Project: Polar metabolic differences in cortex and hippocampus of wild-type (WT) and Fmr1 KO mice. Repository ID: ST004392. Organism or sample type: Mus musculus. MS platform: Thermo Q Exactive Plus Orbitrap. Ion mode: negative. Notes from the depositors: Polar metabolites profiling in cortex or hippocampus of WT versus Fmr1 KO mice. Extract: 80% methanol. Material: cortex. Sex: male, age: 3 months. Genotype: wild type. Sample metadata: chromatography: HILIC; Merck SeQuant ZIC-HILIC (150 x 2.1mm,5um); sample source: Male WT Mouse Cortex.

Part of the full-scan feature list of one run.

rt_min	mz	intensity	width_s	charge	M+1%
10.06	325.184	2.9e5	19	1	25
10.06	132.029	2.7e5	21	-	-
10.06	141.018	2.2e5	16	-	-
10.06	316.954	1.7e5	10	-	-
10.06	159.029	1.5e5	14	-	-
10.06	339.200	1.5e5	18	-	-
10.06	528.960	1.5e5	15	-	-
10.06	417.021	1.4e5	10	-	-
10.06	265.148	1.2e5	27	-	-
10.06	296.870	1.1e5	10	-	-
10.06	189.003	1.0e5	16	-	-
10.06	255.913	1.0e5	10	-	-
10.06	226.996	9.8e4	15	-	-
10.06	256.910	7.9e4	7	-	-
10.06	708.023	7.4e4	11	-	-
10.06	205.052	7.1e4	19	-	-
10.06	263.976	6.2e4	10	-	-
10.06	312.464	5.5e4	10	-	-
10.06	421.104	4.3e4	18	-	-
10.06	315.958	4.2e4	10	-	-
10.06	141.263	4.0e4	13	-	-
10.06	283.256	3.8e4	9	-	-
10.07	568.056	2.4e5	12	1	23
10.07	529.956	8.3e4	16	-	-
10.07	397.080	7.4e4	13	-	-
10.07	392.904	4.2e4	21	-	-
10.09	125.023	3.6e5	27	-	-
10.09	285.019	2.6e5	11	-	-
10.09	136.032	2.6e5	11	-	-
10.09	299.015	1.9e5	17	-	-
10.09	201.037	1.9e5	17	-	-
10.09	317.099	1.7e5	16	-	-
10.09	170.996	1.4e5	85	-	-
10.09	329.022	1.1e5	14	-	-
10.09	219.036	9.8e4	17	-	-
10.09	235.013	9.6e4	13	-	-
10.09	284.023	9.2e4	7	1	29
10.09	252.924	8.6e4	10	-	-
10.09	97.028	8.5e4	14	-	-
10.09	211.001	8.3e4	20	-	-
10.09	237.902	7.3e4	14	-	-
10.09	96.976	7.1e4	11	-	-
10.09	91.027	6.7e4	33	-	-
10.09	143.034	6.4e4	13	-	-
10.09	609.089	6.2e4	14	-	-
10.09	238.899	5.9e4	7	-	-
10.09	175.946	5.8e4	14	-	-
10.09	74.992	5.1e4	7	-	-
10.09	194.996	4.6e4	6	-	-
10.09	374.847	4.5e4	4	-	-
10.09	379.069	4.3e4	14	-	-
10.09	256.917	4.2e4	10	-	-
10.09	173.117	4.1e4	7	-	-
10.09	330.050	3.9e4	13	-	-
10.09	325.520	3.3e5	18	2	23
10.09	362.997	5.7e4	9	-	-
10.09	366.109	5.5e4	11	-	-
10.09	522.043	5.1e4	17	-	-
10.11	134.046	3.8e5	55	-	-
10.11	357.071	3.8e5	14	1	11
10.11	96.008	3.3e5	6	-	-
10.11	272.000	2.4e5	13	-	-
10.11	314.880	2.3e5	11	-	-
10.11	189.051	2.2e5	21	-	-
10.11	367.105	1.9e5	10	1	16
10.11	300.979	1.2e5	10	-	-
10.11	653.050	9.5e4	20	-	-
10.11	164.071	8.2e4	89	-	-
10.11	135.023	5.6e4	7	-	-
10.11	126.055	5.2e4	19	-	-
10.11	482.103	2.2e5	17	-	-
10.11	234.914	1.7e5	10	-	-
10.11	480.972	9.7e4	10	-	-
10.11	540.994	7.5e4	14	-	-
10.11	685.007	6.6e4	16	-	-
10.11	542.929	4.5e4	11	-	-
10.13	323.029	3.6e5	20	-	-
10.13	107.035	3.5e5	4	-	-
10.13	279.567	2.4e5	17	-	-
10.13	132.056	2.3e5	4	-	-
10.13	359.120	2.0e5	11	1	17
10.13	120.056	9.3e4	4	-	-
10.13	323.079	8.4e4	10	-	-
10.13	643.026	7.4e4	11	-	-
10.13	422.088	5.3e4	16	-	-
10.13	97.149	5.0e4	26	-	-
10.13	453.021	4.4e4	17	-	-
10.13	372.052	3.7e4	6	-	-
10.14	282.020	3.7e5	18	-	-
10.14	503.093	2.5e5	14	1	16
10.14	303.069	1.6e5	24	-	-
10.14	308.978	1.1e5	15	-	-
10.14	283.030	8.3e4	10	-	-
10.16	394.068	3.2e5	13	-	-
10.16	473.082	3.0e5	15	1	19
10.16	99.007	1.9e5	20	-	-
10.16	225.061	1.3e5	17	-	-
10.16	179.988	1.2e5	189	-	-
10.16	155.045	8.7e4	32	-	-
10.16	303.060	8.6e4	21	-	-
10.16	668.148	8.1e4	13	-	-
10.16	623.135	7.7e4	13	-	-
10.16	282.963	5.7e4	7	-	-
10.16	314.019	5.2e4	16	-	-
10.16	88.987	4.7e4	6	-	-
10.16	221.012	4.6e4	12	-	-
10.16	285.052	4.5e4	6	-	-
10.16	303.029	4.3e4	15	-	-
10.16	122.024	3.8e4	6	-	-
10.16	175.115	3.8e4	20	-	-
10.16	373.035	1.1e5	10	-	-
10.16	593.124	6.9e4	9	-	-
10.16	616.263	5.9e4	29	-	-
10.16	325.072	5.2e4	14	-	-
10.16	483.106	4.4e4	20	-	-
10.16	280.014	4.2e4	23	-	-
10.18	75.007	2.2e5	17	-	-
10.18	226.035	2.1e5	24	-	-
10.18	289.116	1.5e5	13	-	-
10.18	620.021	1.3e5	21	-	-
10.18	241.083	1.2e5	26	-	-
10.18	113.023	1.0e5	31	-	-
10.18	349.054	8.7e4	38	-	-
10.18	345.040	7.5e4	17	-	-
10.18	743.073	7.1e4	16	-	-
10.18	75.771	7.1e4	26	-	-
10.18	579.987	4.4e4	24	-	-
10.18	302.911	4.3e4	21	-	-
10.18	531.088	4.2e4	9	-	-
10.19	444.019	1.3e5	24	-	-
10.19	533.103	1.2e5	13	-	-
10.19	328.937	8.9e4	20	-	-
10.19	390.955	8.3e4	14	-	-
10.19	627.119	3.6e4	7	-	-
10.20	214.035	1.6e5	16	-	-
10.20	309.506	1.2e5	14	-	-
10.20	465.150	9.9e4	14	1	24
10.20	306.908	7.5e4	14	-	-
10.20	423.022	6.6e4	15	-	-
10.20	282.522	6.5e4	19	-	-
10.20	232.046	4.8e4	16	-	-
10.20	155.107	3.7e4	6	-	-
10.21	536.069	3.1e5	18	-	-
10.21	287.078	2.9e5	26	-	-
10.21	444.091	1.0e5	17	-	-
10.21	262.963	9.5e4	11	-	-
10.21	601.244	8.7e4	30	1	40
10.21	440.028	8.1e4	21	-	-
10.21	359.032	7.0e4	17	-	-
10.23	461.028	3.0e5	26	1	21
10.23	742.070	2.8e5	24	-	-
10.23	357.000	2.7e5	57	-	-
10.23	460.028	2.2e5	19	-	-
10.23	425.006	1.3e5	17	1	21
10.23	587.030	8.1e4	17	-	-
10.23	181.023	6.9e4	13	-	-
10.23	186.989	6.7e4	27	-	-
10.23	467.045	5.5e4	18	-	-
10.23	154.061	5.1e4	13	-	-
10.23	78.966	4.6e4	13	-	-
10.23	71.268	3.9e4	21	-	-
10.23	283.192	3.8e4	3	-	-
10.23	482.010	1.4e5	19	-	-
10.23	406.183	5.6e4	17	-	-
10.23	365.058	4.5e4	13	-	-
10.25	182.045	9.2e4	27	-	-
10.25	576.091	8.0e4	14	-	-
10.25	118.950	3.7e4	9	-	-
10.25	199.097	3.7e4	10	-	-
10.26	643.291	8.7e4	31	-	-
10.26	400.994	8.4e4	16	-	-
10.28	615.260	1.7e5	27	-	-
10.28	629.275	1.7e5	30	-	-
10.28	152.985	1.3e5	19	-	-
10.28	208.017	8.7e4	24	-	-
10.28	152.001	7.2e4	17	-	-
10.28	150.041	6.1e4	14	-	-
10.28	105.018	5.7e4	40	-	-
10.28	519.994	5.2e4	24	-	-
10.28	302.011	5.1e4	24	-	-
10.28	537.072	4.9e4	18	-	-
10.28	144.110	3.8e4	7	-	-
10.28	199.133	3.8e4	11	-	-
10.28	203.103	3.7e4	7	-	-
10.28	288.081	3.6e4	26	-	-
10.28	481.050	2.2e5	19	1	21
10.28	393.008	1.9e5	19	-	-
10.30	185.988	1.7e5	29	-	-
10.30	384.033	1.7e5	19	-	-
10.30	195.991	1.2e5	20	-	-
10.30	511.106	7.3e4	9	-	-
10.30	135.044	5.0e4	11	-	-
10.30	113.060	4.6e4	14	-	-
10.30	667.145	9.5e4	15	-	-
10.32	121.028	3.2e5	62	-	-
10.32	725.110	2.8e5	14	1	21
10.32	282.084	2.5e5	16	-	-
10.32	112.039	6.3e4	35	-	-
10.32	623.083	5.0e4	19	-	-
10.33	500.083	8.8e4	16	-	-
